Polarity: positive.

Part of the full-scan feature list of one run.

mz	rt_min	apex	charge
105.109	0.98	9.1e0	-
874.078	0.99	2.6e1	-
487.039	0.99	1.6e1	-
531.067	1.00	3.0e1	-
495.016	1.02	3.4e1	-
119.087	1.02	1.1e1	-
205.956	1.03	2.2e1	-
141.961	1.04	2.0e1	-
115.046	1.04	1.8e1	-
143.962	1.04	8.1e0	-
322.980	1.05	2.2e1	-
210.936	1.07	1.2e1	-
102.094	1.07	1.5e1	-
393.993	1.08	2.9e1	-
229.972	1.09	1.6e1	-
405.979	1.09	1.1e1	-
530.064	1.09	7.1e0	-
393.999	1.10	2.5e1	-
143.035	1.10	1.8e1	-
128.951	1.10	1.0e1	-
317.988	1.10	9.1e0	-
285.932	1.10	8.1e0	-
322.970	1.12	3.2e1	-
147.079	1.12	1.9e1	-
211.025	1.12	6.1e0	-
369.004	1.12	6.1e0	-
363.006	1.13	3.6e1	-
382.083	1.13	2.7e1	-
129.021	1.13	2.0e1	-
406.996	1.14	8.7e0	-
116.068	1.14	7.9e0	-
113.964	1.15	2.2e1	-
233.968	1.15	1.0e1	-
101.028	1.15	1.0e1	-
278.967	1.15	9.1e0	-
275.999	1.16	1.7e1	-
102.095	1.16	1.5e1	-
130.051	1.17	2.6e1	-
245.009	1.18	1.2e1	-
185.954	1.20	1.5e1	-
209.959	1.20	6.1e0	-
130.969	1.21	1.7e1	-
128.955	1.21	1.5e1	-
514.131	1.22	2.0e1	-
338.110	1.22	1.4e1	-
145.966	1.22	1.3e1	-
277.979	1.22	9.1e0	-
157.020	1.24	2.7e1	-
152.061	1.26	3.6e1	-
148.066	1.26	2.1e1	-
169.012	1.27	1.0e1	-
169.992	1.28	1.5e1	-
139.042	1.28	1.4e1	-
136.062	1.29	3.5e1	-
115.044	1.29	3.0e1	-
145.969	1.29	1.8e1	-
129.021	1.29	1.4e1	-
171.994	1.29	5.5e0	-
112.052	1.30	3.8e1	-
308.098	1.30	3.8e1	-
101.025	1.30	8.6e0	-
134.051	1.30	7.1e0	-
158.966	1.31	2.1e1	-
104.109	1.32	2.7e1	-
124.040	1.32	2.6e1	-
111.016	1.33	5.1e0	-
141.016	1.35	1.6e1	-
404.977	1.36	1.1e1	-
130.051	1.37	1.9e1	-
514.131	1.37	5.1e0	-
222.061	1.38	1.7e1	-
280.963	1.38	5.4e0	-
307.036	1.39	2.4e1	-
104.106	1.39	2.3e1	-
277.974	1.39	7.1e0	-
207.054	1.39	6.1e0	-
155.001	1.40	1.8e1	-
104.056	1.41	3.0e1	-
185.956	1.44	1.2e1	-
123.053	1.45	6.1e0	-
189.042	1.45	2.3e1	-
115.041	1.45	1.8e1	-
148.069	1.45	1.3e1	-
259.961	1.45	1.0e1	-
461.981	1.46	4.1e1	-
465.002	1.46	1.5e1	-
227.020	1.47	4.2e1	-
187.024	1.47	1.2e1	-
338.183	1.48	3.0e1	-
451.988	1.48	2.9e1	-
246.961	1.48	5.9e0	-
189.125	1.49	4.2e1	-
673.182	1.49	3.9e1	-
247.134	1.49	3.9e1	-
391.987	1.49	3.6e1	-
201.959	1.49	2.8e1	-
322.592	1.49	2.6e1	-
187.112	1.49	2.2e1	-
643.170	1.49	1.8e1	-
436.990	1.49	1.7e1	-
291.962	1.49	1.5e1	-
193.037	1.50	3.2e1	-
486.025	1.50	6.1e0	-
323.090	1.51	2.6e1	-
143.955	1.51	1.3e1	-
410.027	1.51	8.1e0	-
278.578	1.51	7.1e0	-
391.014	1.51	6.2e0	-
263.964	1.51	2.8e1	-
104.107	1.51	1.2e1	-
346.133	1.52	2.2e1	-
175.112	1.52	1.9e1	-
188.097	1.53	2.3e1	-
256.129	1.55	1.9e1	-
128.957	1.55	1.7e1	-
107.070	1.55	6.6e0	-
116.068	1.55	6.0e0	-
153.040	1.56	1.0e1	-
158.967	1.57	3.0e1	-
158.008	1.57	7.1e0	-
159.966	1.57	6.1e0	-
130.050	1.58	3.0e1	-
128.952	1.58	2.1e1	-
170.082	1.59	1.8e1	-
381.070	1.60	8.1e0	-
228.972	1.62	2.4e1	-
182.978	1.62	7.1e0	-
228.976	1.62	2.5e1	-
211.968	1.62	2.1e1	-
166.058	1.64	2.9e1	-
167.056	1.64	7.1e0	-
127.037	1.64	5.1e0	-
139.006	1.66	1.7e1	-
323.583	1.66	6.1e0	-
102.098	1.67	1.5e1	-
139.966	1.67	8.1e0	-
514.130	1.67	2.3e1	-
182.083	1.67	1.8e1	-
155.006	1.69	1.9e1	-
104.107	1.69	1.0e1	-
245.004	1.70	8.1e0	-
121.068	1.71	1.9e1	-
115.042	1.71	6.1e0	-
643.181	1.72	3.4e1	-
201.957	1.72	6.1e0	-
323.089	1.73	2.3e1	-
127.041	1.73	7.1e0	-
322.594	1.73	3.9e1	-
102.094	1.73	1.7e1	-
130.052	1.75	3.0e1	-
130.048	1.76	3.7e1	-
158.962	1.76	3.4e1	-
117.936	1.76	1.0e1	-
313.572	1.76	9.6e0	-
172.064	1.77	9.1e0	-
514.135	1.78	2.3e1	-
185.941	1.79	7.1e0	-
158.965	1.80	3.2e1	-
155.009	1.80	1.9e1	-
281.059	1.82	5.1e0	-
153.076	1.83	8.0e0	-
297.106	1.84	1.8e1	-
343.988	1.84	1.3e1	-
117.939	1.84	9.1e0	-
128.033	1.84	5.6e0	-
229.159	1.85	4.6e1	-
142.973	1.85	6.1e0	-
381.076	1.87	2.1e1	-
304.159	1.87	1.1e1	-
104.104	1.87	9.0e0	-
275.568	1.88	2.3e1	-
669.071	1.88	1.0e1	-
464.215	1.88	6.1e0	-
538.135	1.89	3.5e1	-
230.164	1.89	8.1e0	-
357.062	1.89	7.1e0	-
189.958	1.89	3.1e1	-
325.115	1.89	6.1e0	-
829.279	1.89	6.1e0	-
686.105	1.90	5.1e0	-
130.972	1.91	1.7e1	-
170.046	1.92	3.8e1	-
241.158	1.93	2.7e1	-
143.958	1.93	1.2e1	-
130.048	1.94	9.1e0	-
514.139	1.94	6.1e0	-
158.968	1.94	3.4e1	-
128.953	1.94	1.6e1	-
114.073	1.97	8.1e0	-
158.005	1.99	5.6e0	-
111.975	2.00	7.1e0	-
311.139	2.00	1.7e1	-
233.155	2.01	2.9e1	-
115.969	2.01	7.1e0	-
258.148	2.03	2.2e1	-
117.939	2.07	5.9e0	-
145.937	2.08	1.2e1	-
186.960	2.09	1.4e1	-
130.970	2.10	2.2e1	-
139.966	2.11	1.0e1	-
112.017	2.11	5.1e0	-
102.091	2.12	1.9e1	-
114.971	2.12	1.6e1	-
201.016	2.12	8.1e0	-
100.509	2.13	8.0e0	-
142.964	2.14	1.0e1	-
182.960	2.15	5.1e0	-
111.019	2.16	1.3e1	-
202.953	2.16	7.1e0	-
155.004	2.16	2.3e1	-
384.018	2.17	1.5e1	-
114.975	2.18	1.1e1	-
145.056	2.18	8.1e0	-
166.087	2.18	7.1e0	-
322.091	2.21	6.9e0	-
117.936	2.21	6.1e0	-
102.091	2.22	2.1e1	-
275.897	2.22	6.1e0	-
110.013	2.22	5.2e0	-
130.969	2.22	2.7e1	-
128.953	2.23	2.5e1	-
307.082	2.25	1.4e1	-
142.961	2.25	8.1e0	-
151.096	2.26	9.1e0	-
203.145	2.27	3.9e1	-
356.025	2.30	1.8e1	-
111.021	2.30	1.5e1	-
158.008	2.30	1.4e1	-
155.007	2.33	3.2e1	-
114.971	2.33	1.1e1	-
102.093	2.34	2.9e1	-
110.020	2.34	8.1e0	-
186.964	2.36	2.2e1	-
143.961	2.37	9.1e0	-
158.967	2.38	4.1e1	-
218.157	2.39	8.1e0	-
128.953	2.41	2.2e1	-
145.931	2.41	8.1e0	-
376.180	2.41	7.1e0	-
328.197	2.42	1.4e1	-
111.022	2.43	1.9e1	-
166.093	2.43	1.3e1	-
186.959	2.44	1.5e1	-
112.018	2.44	6.1e0	-
169.052	2.44	2.8e1	-
187.061	2.45	2.6e1	-
145.961	2.48	6.1e0	-
100.509	2.49	6.1e0	-
115.968	2.49	7.1e0	-
201.013	2.52	1.3e1	-
614.552	2.52	8.1e0	-
103.056	2.55	2.8e1	-
434.163	2.56	4.4e1	-
131.048	2.56	3.3e1	-
307.076	2.56	7.1e0	-
137.063	2.59	2.4e1	-
348.180	2.59	1.2e1	-
219.135	2.59	6.7e0	-
179.078	2.59	6.1e0	-
311.130	2.60	3.5e1	-
434.168	2.60	3.1e1	-
130.971	2.60	3.0e1	-
114.972	2.60	1.1e1	-
102.014	2.60	6.1e0	-
158.007	2.62	2.0e1	-
368.108	2.63	2.6e1	-
112.018	2.64	9.4e0	-
203.144	2.65	4.1e1	-
130.966	2.66	2.4e1	-
171.070	2.67	1.8e1	-
281.152	2.68	3.7e1	-
110.016	2.68	6.1e0	-
185.983	2.69	1.4e1	-
422.165	2.71	2.9e1	-
145.939	2.71	1.0e1	-
115.969	2.73	9.1e0	-
130.017	2.73	6.4e0	-
279.146	2.74	2.2e1	-
114.973	2.75	1.0e1	-
246.147	2.76	1.8e1	-
171.033	2.76	6.1e0	-
145.934	2.78	8.1e0	-
100.510	2.79	1.3e1	-
274.185	2.79	9.1e0	-
155.005	2.80	2.7e1	-
120.079	2.80	6.8e0	-
111.021	2.86	1.7e1	-
157.136	2.86	1.0e1	-
155.008	2.87	2.7e1	-
130.967	2.88	2.9e1	-
100.508	2.88	7.1e0	-
169.977	2.88	6.1e0	-
158.002	2.90	1.8e1	-
182.963	2.91	1.1e1	-
470.158	2.93	6.1e0	-
342.215	2.93	3.6e1	-
135.105	2.93	2.0e1	-
110.016	2.95	8.1e0	-
158.008	2.96	1.7e1	-
116.074	2.96	1.0e1	-
358.191	2.96	5.1e0	-
145.940	2.97	1.6e1	-
112.017	2.98	9.1e0	-
110.022	2.99	1.1e1	-
130.970	2.99	2.8e1	-
182.982	2.99	1.3e1	-
146.063	3.01	1.1e1	-
155.004	3.03	3.5e1	-
298.100	3.03	2.0e1	-
159.974	3.03	9.7e0	-
100.511	3.04	8.1e0	-
128.955	3.05	3.2e1	-
206.051	3.06	1.9e1	-
158.005	3.07	1.9e1	-
115.967	3.09	1.0e1	-
604.276	3.10	6.1e0	-
114.083	3.10	5.1e0	-
111.019	3.11	1.9e1	-
265.159	3.12	3.0e1	-
157.092	3.13	9.1e0	-
130.006	3.15	6.5e0	-
201.012	3.17	1.0e1	-
185.989	3.18	1.6e1	-
192.072	3.18	1.2e1	-
483.045	3.22	3.1e1	-
186.953	3.22	1.7e1	-
443.025	3.22	1.4e1	-
448.199	3.22	6.4e0	-
165.055	3.23	1.1e1	-
744.204	3.24	8.1e0	-
376.195	3.24	5.6e0	-
158.005	3.26	1.9e1	-
114.981	3.26	6.5e0	-
102.093	3.27	2.5e1	-
185.993	3.29	1.2e1	-
338.090	3.30	3.4e1	-
128.952	3.30	3.4e1	-
111.021	3.30	2.3e1	-
114.965	3.31	1.1e1	-
171.069	3.32	1.9e1	-
169.051	3.32	1.2e1	-
112.961	3.33	7.1e0	-
145.937	3.33	5.2e0	-
261.148	3.34	4.5e1	-
201.010	3.35	1.1e1	-
102.014	3.36	1.1e1	-
158.009	3.37	2.0e1	-
112.013	3.37	9.1e0	-
130.007	3.37	7.1e0	-
190.053	3.38	1.0e1	-
115.962	3.38	8.5e0	-
139.960	3.38	6.1e0	-
551.923	3.40	3.4e1	-
186.961	3.42	2.5e1	-
114.971	3.42	1.1e1	-
295.180	3.42	9.3e0	-
341.140	3.42	1.7e1	-
112.018	3.42	1.0e1	-
128.953	3.43	3.2e1	-
114.071	3.44	6.1e0	-
787.226	3.46	2.7e1	-
447.243	3.46	8.9e0	-
112.016	3.46	7.1e0	-
140.996	3.46	6.1e0	-
102.093	3.47	2.1e1	-
142.960	3.48	8.1e0	-
110.016	3.48	9.1e0	-
259.109	3.49	1.3e1	-
100.511	3.50	8.1e0	-
112.016	3.50	7.1e0	-
130.004	3.51	7.1e0	-
359.227	3.51	7.1e0	-
111.018	3.53	2.1e1	-
137.062	3.54	8.1e0	-
458.111	3.55	6.2e0	-
130.966	3.56	2.4e1	-
155.011	3.56	1.7e1	-
112.019	3.58	1.1e1	-
603.126	3.59	3.1e1	-
680.085	3.59	2.8e1	-
563.139	3.60	4.6e1	-
1214.202	3.60	4.6e1	-
582.461	3.60	2.0e1	-
185.989	3.60	1.1e1	-
1741.436	3.60	1.0e1	-
581.502	3.60	8.1e0	-
607.608	3.61	3.6e1	-
585.541	3.61	7.1e0	-
436.180	3.62	4.7e1	-
139.966	3.62	7.4e0	-
112.954	3.63	8.0e0	-
186.961	3.64	2.2e1	-
177.057	3.64	4.7e1	-
444.217	3.65	2.2e1	-
158.004	3.66	1.3e1	-
185.994	3.66	1.3e1	-
452.177	3.67	1.8e1	-
158.007	3.68	1.5e1	-
112.013	3.69	1.5e1	-
359.234	3.69	9.1e0	-
